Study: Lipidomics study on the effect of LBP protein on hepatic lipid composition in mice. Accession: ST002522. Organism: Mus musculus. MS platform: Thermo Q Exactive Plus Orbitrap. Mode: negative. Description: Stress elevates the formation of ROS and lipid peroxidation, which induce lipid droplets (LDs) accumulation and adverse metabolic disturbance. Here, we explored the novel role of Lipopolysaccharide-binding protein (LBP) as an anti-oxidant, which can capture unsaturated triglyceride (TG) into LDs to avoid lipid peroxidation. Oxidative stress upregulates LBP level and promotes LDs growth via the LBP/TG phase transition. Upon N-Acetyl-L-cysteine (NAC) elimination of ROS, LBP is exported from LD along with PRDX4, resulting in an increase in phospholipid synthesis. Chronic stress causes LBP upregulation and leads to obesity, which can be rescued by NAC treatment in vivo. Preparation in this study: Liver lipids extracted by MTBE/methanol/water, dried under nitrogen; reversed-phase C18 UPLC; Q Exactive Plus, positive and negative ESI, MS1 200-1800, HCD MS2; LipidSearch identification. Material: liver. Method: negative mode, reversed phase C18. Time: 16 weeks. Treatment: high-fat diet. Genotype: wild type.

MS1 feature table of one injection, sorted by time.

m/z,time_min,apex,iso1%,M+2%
597.0932,0.88,2.7e6,-,-
599.0904,0.88,1.6e6,-,-
219.8433,0.88,1.3e6,-,-
467.1039,0.90,4.8e6,-,-
701.1866,0.90,4.0e6,29,38
881.2494,0.90,2.7e6,-,-
686.1304,0.90,2.2e6,-,-
469.0174,0.90,2.0e6,-,-
1043.3012,0.90,1.8e6,-,-
435.0410,0.90,1.3e6,-,-
688.1274,0.90,8.6e5,-,-
231.9295,0.90,7.9e5,-,-
539.1344,0.92,4.3e7,21,32
628.1725,0.92,3.7e7,25,8
245.0411,0.92,1.0e7,8,-
719.1969,0.92,6.8e6,30,36
790.2242,0.92,3.9e6,-,-
711.2159,0.92,3.6e6,24,-
587.1559,0.92,2.1e6,-,-
337.0749,0.92,2.1e6,-,-
775.1680,0.92,2.0e6,-,-
791.1417,0.92,1.9e6,-,-
753.1855,0.92,1.7e6,-,-
249.0198,0.92,1.3e6,-,-
591.1347,0.92,1.2e6,-,-
300.0371,0.92,1.1e6,-,-
524.0779,0.92,1.1e6,-,-
267.9423,0.92,9.7e5,-,-
337.0418,0.92,9.1e5,-,-
613.1159,0.92,8.6e5,-,-
360.0686,0.92,8.2e5,-,-
451.0151,0.92,8.2e5,-,-
217.0808,0.92,7.6e5,-,-
377.0828,0.93,2.7e8,15,31
466.1200,0.93,1.2e8,17,3
228.0492,0.93,5.6e6,-,-
339.8949,0.93,4.6e6,-,-
665.2105,0.93,2.4e6,-,-
408.0798,0.93,1.6e6,-,-
379.0691,0.93,1.2e6,-,-
